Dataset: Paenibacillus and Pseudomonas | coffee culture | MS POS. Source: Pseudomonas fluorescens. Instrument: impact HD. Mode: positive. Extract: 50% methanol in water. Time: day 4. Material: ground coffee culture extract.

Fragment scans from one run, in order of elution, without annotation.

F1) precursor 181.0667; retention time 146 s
MZ	Relative
80.0015	0.03
80.9851	0.04
91.0080	0.06
94.0193	0.05
98.9296	0.04
107.0182	0.10
108.0268	0.10
109.0312	0.05
110.0187	0.08
111.0106	0.05
120.0302	0.06
121.0370	0.15
122.0203	0.10
122.0441	0.11
123.0271	0.03
123.0482	0.03
124.0014	0.04
124.0366	0.05
125.0335	0.05
126.0153	0.05
133.0402	0.09
135.0286	0.05
135.0549	1.00
136.0374	0.08
136.0618	0.21
137.0412	0.04
138.0210	0.04
145.0406	0.05
147.0297	0.03
150.0546	0.05
162.0267	0.05
163.0585	0.07
164.0359	0.07
179.0600	0.09
179.0918	0.04
181.0672	0.08

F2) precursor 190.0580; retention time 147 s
MZ	Relative
80.0004	0.08
80.9858	0.09
94.0203	0.11
95.0046	0.12
107.0308	0.19
108.0019	0.22
109.0107	0.15
118.0245	0.09
120.0397	0.06
122.0209	0.19
125.0087	0.07
126.0165	0.12
130.0281	0.11
131.0359	0.07
132.0435	0.06
133.0156	0.32
134.0219	0.08
137.0228	0.06
144.0454	0.70
145.0486	0.15
146.0254	0.41
146.0584	0.05
147.0329	0.46
148.0412	0.23
158.0266	0.05
158.0644	0.05
160.0432	0.18
162.0595	0.16
165.0224	0.23
172.0454	0.16
173.0517	0.12
174.0525	0.05
175.0314	0.09
187.0690	0.07
188.0793	1.00
190.0587	0.62

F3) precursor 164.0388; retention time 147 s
MZ	Relative
79.0051	0.08
80.0015	0.17
88.9925	0.16
91.0075	0.18
94.0194	0.22
95.9996	0.26
106.0232	0.16
108.0024	0.23
108.0295	0.07
111.9975	0.10
117.0165	0.21
118.0243	0.12
120.0035	0.27
120.0412	0.17
121.0120	0.20
121.0373	0.33
122.0213	0.34
122.0443	0.30
123.0523	0.07
126.9876	0.19
133.0151	0.21
133.0389	0.11
134.0229	0.94
135.0280	0.13
135.0565	0.11
136.0388	0.54
146.0252	0.81
146.0620	0.17
147.0311	0.20
147.0526	0.10
148.0398	0.19
149.0114	0.18
162.0227	0.34
162.0598	0.09
162.0954	0.09
164.0394	1.00

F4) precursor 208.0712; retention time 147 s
MZ	Relative
94.0202	0.14
115.0132	0.16
117.0159	0.12
120.0415	0.17
121.0362	0.25
122.0206	1.00
123.0252	0.20
130.0275	0.11
133.0397	0.11
134.0236	0.26
136.0390	0.29
138.0194	0.16
146.0242	0.26
147.0332	0.24
147.0531	0.13
147.0690	0.14
148.0408	0.27
150.0575	0.33
151.0280	0.14
152.0363	0.19
159.0580	0.15
160.0430	0.24
162.0233	0.12
162.0584	0.26
163.0328	0.12
164.0395	0.12
164.0753	0.15
165.0246	0.11
165.0819	0.32
188.0408	0.16
190.0587	0.17
190.0936	0.15
191.0897	0.12
206.0554	0.20
206.0927	0.30
208.0713	0.89

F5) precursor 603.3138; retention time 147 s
MZ	Relative
70.0141	0.03
126.0157	0.02
130.0120	0.02
136.0387	0.09
147.0077	0.02
147.0415	0.13
163.0072	0.08
169.1022	0.12
195.0597	0.06
197.1018	0.21
198.1065	0.03
226.0972	0.02
227.0789	0.04
233.1065	0.05
234.0549	0.02
244.1079	1.00
245.1106	0.11
246.1130	0.02
261.1036	0.06
283.0430	0.02
360.1806	0.06
407.1837	0.10
408.1859	0.03
457.2364	0.03
504.2419	0.07
505.2452	0.02
600.2175	0.06
601.2364	0.06
603.3140	0.23

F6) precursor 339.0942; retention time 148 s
MZ	Relative
91.0088	0.02
110.0285	0.02
119.0097	0.17
147.0094	1.00
148.0129	0.08
163.0071	0.12
337.1393	0.02

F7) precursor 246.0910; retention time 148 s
MZ	Relative
86.0496	1.00
108.0024	0.21
120.0424	0.15
123.0070	0.12
134.0245	0.12
136.0383	0.13
144.0447	0.13
146.0236	0.11
146.0611	0.14
158.0633	0.16
160.0439	0.16
162.0581	0.11
172.0435	0.18
174.0609	0.12
175.0629	0.11
184.0458	0.13
186.0630	0.32
187.0670	0.12
188.0422	0.14
188.0765	0.15
198.0295	0.19
200.0426	0.12
200.0793	0.16
201.0808	0.12
202.0609	0.14
203.0679	0.13
214.0605	0.62
215.0643	0.13
226.0646	0.12
228.0789	0.13
229.0877	0.36
230.0931	0.15
231.0658	0.11
244.0750	0.58
244.1124	0.69
246.0905	0.71

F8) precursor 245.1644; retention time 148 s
MZ	Relative
83.9965	0.06
86.0492	1.00
87.0522	0.06
107.0301	0.06
108.0020	0.19
120.0414	0.08
122.0201	0.08
123.0076	0.06
132.0645	0.08
134.0242	0.05
136.0382	0.10
137.0230	0.05
150.0577	0.05
158.0277	0.05
158.0613	0.07
160.0428	0.09
161.0441	0.05
172.0473	0.06
174.0627	0.06
184.0487	0.07
186.0626	0.13
187.0650	0.06
188.0437	0.08
198.0279	0.13
199.0358	0.06
200.0810	0.10
201.0791	0.06
202.0612	0.08
214.0612	0.26
215.0629	0.07
226.0613	0.07
228.0802	0.07
229.0860	0.24
230.0563	0.06
231.0678	0.11
243.0930	0.10

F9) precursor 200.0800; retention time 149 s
MZ	Relative
79.0049	0.07
95.0048	0.02
96.0003	0.03
98.9312	0.10
103.0118	0.18
105.0017	0.03
105.0272	1.00
106.0300	0.07
116.9454	0.06
134.9607	0.04
170.0305	0.03
172.0461	0.03
174.0605	0.02
183.0387	0.02
184.0456	0.03
185.0502	0.02
198.0262	0.02
200.0800	0.13

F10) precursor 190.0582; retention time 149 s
MZ	Relative
80.9847	0.16
92.0059	0.07
94.0209	0.06
95.0040	0.06
107.0305	0.24
108.0021	0.14
109.0092	0.06
122.0214	0.10
126.0163	0.06
130.0268	0.08
131.0341	0.07
132.0412	0.06
133.0156	0.16
134.0212	0.08
134.0592	0.06
137.0222	0.10
144.0458	0.78
145.0498	0.13
146.0258	0.33
146.0582	0.07
147.0329	0.23
147.0584	0.06
148.0406	0.12
158.0256	0.06
158.0630	0.07
160.0426	0.19
161.0511	0.07
162.0594	0.15
165.0223	0.25
172.0446	0.10
173.0527	0.09
174.0558	0.05
187.0705	0.08
188.0432	0.15
188.0788	1.00
190.0586	0.52

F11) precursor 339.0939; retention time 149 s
MZ	Relative
91.0089	0.03
119.0090	0.17
147.0094	1.00
148.0129	0.09
163.0071	0.10
268.0421	0.04
337.1568	0.02

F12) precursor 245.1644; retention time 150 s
MZ	Relative
80.0017	0.07
83.9971	0.14
86.0492	1.00
87.0520	0.08
96.0009	0.05
108.0022	0.33
109.0082	0.05
122.0206	0.31
122.0578	0.09
123.0046	0.06
123.0254	0.07
132.0652	0.07
134.0217	0.06
136.0384	0.06
144.0451	0.06
148.0413	0.06
150.0568	0.06
158.0614	0.06
160.0441	0.08
174.0606	0.07
184.0470	0.05
186.0618	0.08
187.0636	0.06
188.0452	0.07
198.0645	0.05
199.0688	0.06
200.0407	0.06
200.0800	0.07
214.0613	0.25
226.0634	0.08
228.0418	0.06
228.0767	0.08
229.0524	0.05
229.0850	0.11
231.0631	0.07
243.0943	0.08

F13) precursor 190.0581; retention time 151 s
MZ	Relative
80.9849	0.16
91.0089	0.05
94.0205	0.11
95.0041	0.11
107.0302	0.20
108.0019	0.10
115.0140	0.09
117.0168	0.07
118.0257	0.06
122.0207	0.14
125.0085	0.05
130.0277	0.10
131.0342	0.10
132.0435	0.21
133.0163	0.14
134.0217	0.06
144.0455	0.54
145.0470	0.13
146.0254	0.24
146.0580	0.06
147.0321	0.18
147.0582	0.05
148.0405	0.13
158.0627	0.05
159.0343	0.05
160.0434	0.22
161.0500	0.24
162.0581	0.16
165.0221	0.08
172.0448	0.12
173.0511	0.08
174.0560	0.06
176.0749	0.05
188.0415	0.18
188.0788	1.00
190.0578	0.36

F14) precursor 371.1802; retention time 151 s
MZ	Relative
83.9973	0.04
86.0494	0.08
110.0278	0.03
116.9937	0.11
123.0057	0.03
129.0283	0.03
132.0649	0.07
135.0075	0.06
136.0374	0.03
137.0237	0.05
143.0817	0.07
144.9933	0.56
145.9975	0.07
147.0085	0.03
147.0415	0.04
149.0257	0.08
155.0487	0.06
160.0421	0.03
163.0071	0.27
177.0249	1.00
178.0284	0.12
179.0373	0.03
183.0476	0.05
189.0956	0.04
190.0575	0.02
191.0422	0.02
192.0750	0.03
195.0593	0.05
197.1012	0.12
242.0592	0.03
268.0825	0.03
326.1300	0.03
352.1182	0.02
354.1257	0.04
369.1379	0.06
369.1678	0.05

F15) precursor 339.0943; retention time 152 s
MZ	Relative
91.0073	0.04
95.9995	0.04
107.0280	0.03
108.0023	0.03
110.0276	0.04
111.0026	0.03
119.0093	0.16
120.0420	0.06
122.0218	0.04
123.0039	0.03
130.0266	0.03
135.0079	0.05
136.0385	0.03
144.0460	0.03
144.9941	0.05
147.0093	1.00
148.0117	0.08
148.0414	0.06
163.0070	0.35
164.0096	0.04
165.0224	0.03
166.0570	0.03
176.0393	0.04
177.0251	0.03
190.0594	0.04
195.0603	0.04
202.0623	0.04
204.0736	0.03
214.0613	0.04
226.0952	0.04
228.0820	0.03
230.0596	0.03
261.1036	0.03
268.0396	0.07
268.1162	0.03
337.1370	0.06

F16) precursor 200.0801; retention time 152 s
MZ	Relative
79.0055	0.10
95.9997	0.02
98.9319	0.08
103.0109	0.17
105.0030	0.03
105.0269	1.00
106.0303	0.09
116.9451	0.05
134.9600	0.02
152.9735	0.02
155.0291	0.02
157.0484	0.02
160.0410	0.02
172.0452	0.04
172.0817	0.02
183.0380	0.02
184.0466	0.05
187.0711	0.04
198.0669	0.03
200.0809	0.14

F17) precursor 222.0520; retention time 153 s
MZ	Relative
108.0018	0.07
120.0040	0.09
120.0418	0.06
121.0111	0.06
122.0211	0.20
124.0003	0.07
130.0262	0.06
132.0437	0.05
133.0150	0.67
134.0224	0.28
144.0465	0.21
144.9937	0.06
146.0259	0.15
147.0319	0.07
148.0042	0.11
148.0412	1.00
149.0139	0.05
149.0444	0.11
158.0272	0.16
159.0342	0.08
160.0445	0.12
162.0588	0.08
164.0387	0.06
164.0750	0.06
174.0235	0.04
174.0605	0.14
175.0589	0.05
176.0408	0.76
176.0771	0.08
177.0445	0.09
177.0717	0.05
178.0579	0.06
202.0597	0.05
204.0733	0.05
220.0730	0.07
220.1077	0.10

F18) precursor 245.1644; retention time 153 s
MZ	Relative
83.9967	0.76
86.0495	1.00
105.0268	0.23
108.0029	0.83
120.0400	0.20
122.0212	0.54
122.0580	0.26
132.0440	0.17
134.0231	0.32
136.0399	0.35
144.0450	0.22
148.0421	0.31
150.0575	0.27
158.0611	0.19
159.0614	0.18
160.0444	0.25
172.0473	0.23
174.0594	0.23
186.0602	0.38
187.0688	0.28
188.0424	0.45
188.0782	0.23
198.0636	0.22
199.0629	0.19
200.0788	0.48
201.0819	0.22
202.0591	0.43
214.0607	0.56
215.0619	0.25
226.0637	0.19
228.0765	0.28
229.0514	0.79
229.0859	0.69
230.0561	0.38
231.0670	0.27
243.0944	0.37

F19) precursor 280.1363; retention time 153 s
MZ	Relative
96.0002	0.04
98.9324	0.03
108.0043	0.03
116.9462	0.02
116.9935	0.07
120.0407	0.05
121.0461	0.03
124.0480	0.04
133.9991	0.03
144.9933	0.40
145.9955	0.04
148.0409	0.02
149.0256	0.07
162.0609	0.02
165.0713	0.02
166.0575	0.02
174.0612	0.02
176.0403	0.03
177.0247	0.60
178.0299	0.07
204.0195	0.02
204.0770	0.02
206.0308	0.11
218.0919	0.02
221.0571	1.00
222.0599	0.11
223.0630	0.02
233.1402	0.02
278.0854	0.03
278.1187	0.04
278.1559	0.03
280.1337	0.03

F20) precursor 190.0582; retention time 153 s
MZ	Relative
80.9848	0.08
92.0035	0.04
94.0191	0.09
95.0046	0.10
107.0305	0.17
108.0027	0.08
109.0113	0.05
110.0177	0.04
117.0185	0.06
118.0242	0.07
120.0422	0.04
122.0210	0.24
130.0251	0.05
131.0345	0.10
132.0426	0.24
133.0156	0.11
133.0395	0.05
134.0219	0.05
134.0596	0.08
144.0455	0.62
145.0491	0.16
146.0251	0.23
146.0585	0.05
147.0325	0.26
148.0411	0.15
160.0426	0.18
161.0503	0.29
162.0587	0.22
165.0207	0.04
172.0443	0.12
173.0508	0.09
175.0327	0.04
187.0702	0.17
188.0433	0.09
188.0788	1.00
190.0582	0.36

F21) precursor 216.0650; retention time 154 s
MZ	Relative
80.9852	1.00
98.9315	0.56
108.0019	0.37
115.0132	0.39
122.0209	0.43
128.0249	0.29
130.0283	0.43
132.9195	0.33
134.0225	0.51
144.0453	0.40
146.0255	0.41
147.0332	0.62
148.0308	0.51
150.9351	0.43
159.0365	0.52
160.0423	0.66
161.0480	0.31
170.0289	0.38
170.0632	0.41
171.0625	0.54
172.0456	0.66
173.0500	0.62
173.0749	0.32
174.0605	0.40
175.0657	0.48
183.0380	0.36
184.0472	0.33
186.0614	0.42
188.0375	0.35
188.0782	0.43
190.0561	0.37
199.0589	0.33
200.0499	0.54
201.0522	0.42
214.0613	0.76
214.0968	0.87

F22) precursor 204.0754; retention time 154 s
MZ	Relative
80.9853	0.18
94.0204	0.18
95.0040	0.17
108.0013	0.09
110.0176	0.09
120.0411	0.12
122.0205	0.56
123.0284	0.21
130.0269	0.10
131.0348	0.07
132.0435	0.12
133.0154	0.17
134.0229	0.16
136.0390	0.38
144.0441	0.11
145.0409	0.09
146.0262	0.21
147.0326	0.30
148.0410	0.20
158.0277	0.16
158.0619	0.10
159.0320	0.09
160.0430	0.58
161.0497	0.33
162.0596	0.22
174.0607	0.14
176.0420	0.10
176.0777	0.16
186.0629	0.10
187.0699	0.22
188.0414	0.10
188.0744	0.10
189.0516	0.08
202.0596	0.17
202.0964	0.40
204.0755	1.00

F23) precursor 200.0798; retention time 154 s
MZ	Relative
79.0056	0.13
96.0005	0.03
98.9313	0.15
103.0111	0.19
104.0142	0.05
105.0030	0.03
105.0272	1.00
106.0286	0.08
116.9449	0.06
120.0385	0.03
130.0292	0.03
131.0366	0.03
134.9599	0.04
144.0444	0.04
152.9719	0.03
154.0331	0.07
156.0342	0.03
156.0482	0.03
157.0558	0.04
158.0283	0.03
159.0354	0.03
159.0614	0.03
160.0416	0.04
170.0311	0.03
172.0431	0.04
172.0810	0.03
173.0515	0.03
174.0621	0.03
175.0565	0.03
183.0385	0.03
184.0477	0.06
185.0505	0.05
186.0629	0.05
187.0703	0.13
198.0648	0.08
200.0798	0.20

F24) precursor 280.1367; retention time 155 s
MZ	Relative
80.0008	0.03
92.0040	0.17
95.0159	0.04
96.0005	0.03
107.0177	0.04
108.0022	0.62
109.0069	0.04
110.0193	0.06
116.9924	0.03
120.0416	0.13
121.0463	0.03
122.0315	0.08
123.0394	0.05
124.0479	1.00
125.0335	0.04
125.0505	0.09
136.0398	0.03
136.9871	0.04
144.9934	0.19
149.0260	0.04
155.9783	0.47
156.9814	0.05
162.0593	0.03
165.0708	0.03
177.0246	0.24
178.0280	0.03
186.0048	0.17
204.0175	0.61
205.0206	0.06
206.0282	0.05
213.0891	0.22
214.0919	0.04
221.0573	0.45
222.0593	0.07
278.1224	0.05
278.1567	0.05

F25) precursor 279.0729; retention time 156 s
MZ	Relative
80.0010	0.02
92.0036	0.20
93.0109	0.02
95.0151	0.04
95.9998	0.03
108.0024	0.63
109.0059	0.04
110.0184	0.04
120.0408	0.13
121.0445	0.03
122.0321	0.06
123.0395	0.05
124.0480	1.00
125.0320	0.04
125.0512	0.07
136.9861	0.02
144.9929	0.09
155.9783	0.45
156.9807	0.04
160.0423	0.02
166.0554	0.02
177.0247	0.12
186.0049	0.17
190.0581	0.02
204.0179	0.58
204.0764	0.06
205.0211	0.04
206.0258	0.03
213.0885	0.20
214.0892	0.02
221.0567	0.23
222.0593	0.03
279.0733	0.14

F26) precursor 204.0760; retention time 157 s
MZ	Relative
80.9852	0.27
94.0201	0.12
95.0046	0.16
108.0027	0.15
117.0179	0.15
118.0257	0.13
120.0413	0.22
122.0200	0.28
123.0279	0.14
130.0276	0.19
131.0336	0.13
133.0140	0.17
134.0222	0.18
134.0599	0.22
136.0394	0.36
144.0453	0.16
146.0245	0.19
146.0597	0.13
147.0322	0.38
148.0407	0.27
158.0262	0.16
158.0633	0.14
159.0339	0.19
160.0440	0.52
161.0493	0.35
162.0588	0.22
163.0665	0.24
172.0435	0.13
174.0621	0.24
176.0762	0.21
186.0623	0.19
187.0704	0.24
189.0499	0.17
202.0608	0.41
202.0953	0.50
204.0757	1.00

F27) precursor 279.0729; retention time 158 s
MZ	Relative
70.0136	0.02
80.0008	0.03
86.0495	0.06
92.0040	0.18
93.0103	0.03
95.0149	0.06
107.0182	0.02
108.0024	0.65
109.0059	0.05
110.0187	0.06
120.0411	0.12
122.0316	0.10
123.0392	0.04
124.0482	1.00
125.0324	0.04
125.0511	0.06
144.9930	0.05
155.9786	0.45
156.9819	0.03
166.0554	0.03
177.0249	0.06
186.0049	0.17
204.0176	0.55
204.0768	0.02
205.0199	0.04
206.0165	0.02
213.0884	0.19
214.0909	0.02
221.0573	0.11
279.0735	0.13

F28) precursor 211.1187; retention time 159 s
MZ	Relative
70.0137	0.20
86.0492	0.25
98.0158	0.38
108.0030	0.10
110.0190	0.11
111.9990	0.07
114.0505	0.18
120.0408	0.14
121.0435	0.17
122.0246	0.06
124.0001	0.13
133.0394	0.07
135.0541	0.08
136.0652	0.17
137.0330	0.08
137.0707	0.26
138.0918	0.31
140.0003	0.12
146.0251	0.12
147.0576	0.07
150.0205	0.19
152.0443	0.06
153.0286	0.17
154.0401	1.00
155.0444	0.13
155.1204	0.13
161.0762	0.08
164.0403	0.16
166.0897	0.07
167.0387	0.10
175.0935	0.10
183.1203	0.38
185.0423	0.12
193.1057	0.14
209.1024	0.06
211.1186	0.34

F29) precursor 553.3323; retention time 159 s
MZ	Relative
70.0135	0.05
86.0493	0.03
130.0122	0.05
147.0426	0.20
163.0086	0.03
166.0657	0.05
169.1040	0.02
177.0246	0.05
183.1204	0.15
195.0612	0.02
197.1027	0.03
211.1182	0.25
212.1217	0.03
227.0794	0.07
228.1228	0.02
229.1055	0.03
244.1078	1.00
245.1104	0.14
292.1851	0.02
310.1990	0.04
343.1849	0.03
440.2415	0.02
550.2195	0.03
551.2198	0.04
551.2628	0.04
551.3274	0.07
553.3309	0.12

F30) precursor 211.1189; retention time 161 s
MZ	Relative
70.0138	0.71
71.9943	0.15
86.0488	0.07
98.0168	0.09
111.9965	0.07
114.0501	0.58
121.0377	0.07
122.0453	0.10
124.0007	0.07
127.0482	0.09
135.0549	0.13
136.0628	0.40
137.0705	0.57
138.0918	0.52
139.0956	0.07
145.0394	0.07
146.0261	0.05
149.0730	0.19
150.0226	0.05
150.0796	0.10
152.0370	0.05
153.0321	0.06
154.0400	0.65
155.1213	0.10
159.0591	0.08
160.0677	0.25
161.0754	0.06
163.0907	0.07
164.0703	0.05
166.0916	0.20
175.0925	0.18
183.1208	0.25
192.0746	0.06
193.1055	0.23
194.0884	0.11
211.1189	1.00

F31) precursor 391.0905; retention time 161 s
MZ	Relative
86.0508	0.35
95.0047	0.24
110.0279	0.37
120.0408	0.56
134.0245	0.30
136.0388	0.60
140.0350	0.49
144.9930	0.60
148.0412	0.23
152.0376	0.23
160.0449	0.28
163.0077	0.68
177.0264	0.89
180.0720	0.36
181.0658	0.23
190.0590	0.32
193.0712	0.23
195.0606	0.91
196.0685	0.26
201.0723	0.23
211.1207	0.88
215.0268	0.38
216.0768	0.30
229.0692	0.27
230.0930	0.25
244.0756	0.42
249.1411	0.35
254.0909	0.22
256.0784	0.24
299.1251	0.22
372.1327	0.26
388.1295	0.27
388.1689	0.63
389.1622	1.00
389.1972	0.73
391.0923	0.65

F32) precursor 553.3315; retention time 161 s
MZ	Relative
70.0135	0.10
86.0486	0.09
95.9991	0.04
110.0293	0.10
136.0393	0.05
147.0416	0.15
156.0452	0.06
163.0065	0.17
166.0664	0.17
177.0233	0.09
181.0673	0.04
183.0859	0.06
183.1199	0.18
184.0793	0.08
195.0575	0.12
197.1022	0.06
211.1191	0.38
212.1201	0.05
227.0796	0.06
229.1077	0.32
244.1076	1.00
245.1111	0.14
246.1101	0.04
264.1029	0.04
274.0901	0.04
310.1976	0.05
324.1845	0.04
342.1989	0.10
510.2101	0.04
534.3013	0.04
550.2236	0.16
550.2736	0.12
551.2296	0.18
551.2678	0.18
551.3274	0.10
553.3235	0.19

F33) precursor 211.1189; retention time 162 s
MZ	Relative
70.0137	0.89
71.9935	0.26
86.0491	0.06
96.0372	0.04
98.0160	0.16
110.0188	0.08
111.9979	0.13
114.0507	0.93
122.0446	0.06
126.0406	0.06
127.0473	0.09
135.0547	0.05
136.0639	0.11
137.0348	0.05
137.0714	0.14
138.0917	0.86
139.0951	0.12
139.9980	0.06
145.0394	0.05
146.0296	0.04
149.0732	0.09
152.0367	0.08
153.0298	0.13
154.0403	1.00
155.0451	0.08
155.1210	0.11
160.0669	0.06
163.0064	0.05
164.0396	0.06
166.0903	0.18
167.0356	0.05
175.0936	0.05
183.1199	0.37
193.1070	0.09
194.0905	0.13
211.1194	1.00

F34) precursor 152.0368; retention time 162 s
MZ	Relative
76.9893	0.02
77.9843	0.04
79.0055	0.26
80.0017	0.07
80.9857	0.02
88.9926	0.04
90.0001	0.03
91.0079	0.02
93.9839	0.03
95.0039	0.03
95.0139	0.03
96.0000	0.26
104.0066	0.05
104.9917	0.08
105.0129	0.08
106.0228	0.47
107.0259	0.03
108.0025	0.09
109.0102	0.07
109.9813	0.03
110.0181	0.03
111.9983	0.08
116.0096	0.10
117.0175	0.24
118.0200	0.03
122.0202	0.11
123.0261	0.05
124.0244	0.04
132.0054	0.04
133.0150	0.83
134.0231	1.00
135.0266	0.09
152.0360	0.13

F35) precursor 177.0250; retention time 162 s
MZ	Relative
80.0012	0.13
80.9850	0.39
88.9920	0.34
98.9318	0.23
103.0113	0.20
105.0248	0.16
108.0026	0.15
108.0391	0.12
110.0179	0.30
116.9933	0.20
118.0247	0.43
120.0415	0.21
122.0208	0.20
130.0279	0.35
132.0446	0.18
133.0152	0.57
134.0226	0.48
136.0398	0.17
137.0242	0.15
137.0470	0.14
145.0424	0.21
146.0267	0.48
147.0321	1.00
147.0581	0.11
148.0402	0.58
149.0734	0.19
150.0217	0.17
150.0594	0.12
158.0276	0.17
159.0599	0.31
160.0438	0.18
160.0680	0.53
161.0503	0.17
161.0710	0.16
175.0616	0.15
175.0932	0.39

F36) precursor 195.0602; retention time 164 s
MZ	Relative
83.0127	0.05
103.0114	0.02
108.9978	0.03
110.0296	0.22
122.0437	0.02
123.0036	0.12
123.0526	0.03
138.0299	1.00
139.0329	0.05
149.0729	0.10
193.0225	0.02
195.0604	0.29

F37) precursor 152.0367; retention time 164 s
MZ	Relative
66.9889	0.02
76.9884	0.03
77.9846	0.05
79.0054	0.25
80.0021	0.06
88.9941	0.04
91.0091	0.04
93.0104	0.02
93.9846	0.04
95.0159	0.03
95.9995	0.39
97.0041	0.02
104.0065	0.06
105.0022	0.09
106.0228	0.63
107.0266	0.04
108.0043	0.02
108.9866	0.03
109.0088	0.06
109.9793	0.02
110.0172	0.05
110.9888	0.04
111.9976	0.06
116.0086	0.07
117.0167	0.27
118.0198	0.05
122.0207	0.10
123.0293	0.04
124.0241	0.04
132.0073	0.06
133.0150	0.82
134.0230	1.00
135.0269	0.08
138.0432	0.03
152.0377	0.08

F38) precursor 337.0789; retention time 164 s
MZ	Relative
111.0038	0.02
116.9940	0.04
120.0401	0.04
135.0077	0.17
136.0099	0.02
136.0384	0.03
137.0255	0.02
144.9935	0.17
147.0575	0.02
152.0372	0.02
160.0415	0.03
163.0074	1.00
164.0115	0.08
165.0154	0.02
174.0617	0.02
176.0446	0.02
177.0715	0.02
181.0678	0.02
190.0592	0.03
193.0677	0.02
202.0664	0.02
203.0659	0.02
204.0754	0.05
216.0785	0.02
228.0822	0.02
229.0716	0.02
293.1121	0.03
294.1157	0.02
308.1137	0.02
335.1298	0.05
335.1823	0.04

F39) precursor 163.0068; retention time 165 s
MZ	Relative
79.0061	0.12
79.9996	0.21
88.9926	0.50
92.0039	0.16
93.0126	0.09
104.0101	0.09
106.0226	0.53
107.0304	1.00
108.0007	0.11
108.0371	0.24
109.0104	0.14
116.9922	0.19
117.0169	0.09
118.0247	0.21
120.0045	0.15
120.0415	0.33
121.0392	0.18
122.0202	0.22
122.0427	0.10
132.0408	0.14
133.0152	0.60
133.0377	0.19
134.0229	0.93
134.0594	0.13
135.0062	0.17
135.0544	0.09
136.0629	0.14
145.0401	0.13
146.0252	0.30
146.0482	0.21
147.0335	0.24
148.0394	0.12
149.0121	0.17
161.0397	0.23
161.0759	0.18
163.0092	0.09

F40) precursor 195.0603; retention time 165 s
MZ	Relative
83.0126	0.06
107.0307	0.04
108.9982	0.04
110.0296	0.22
123.0040	0.15
138.0301	1.00
139.0326	0.06
149.0726	0.05
193.0220	0.04
195.0608	0.35
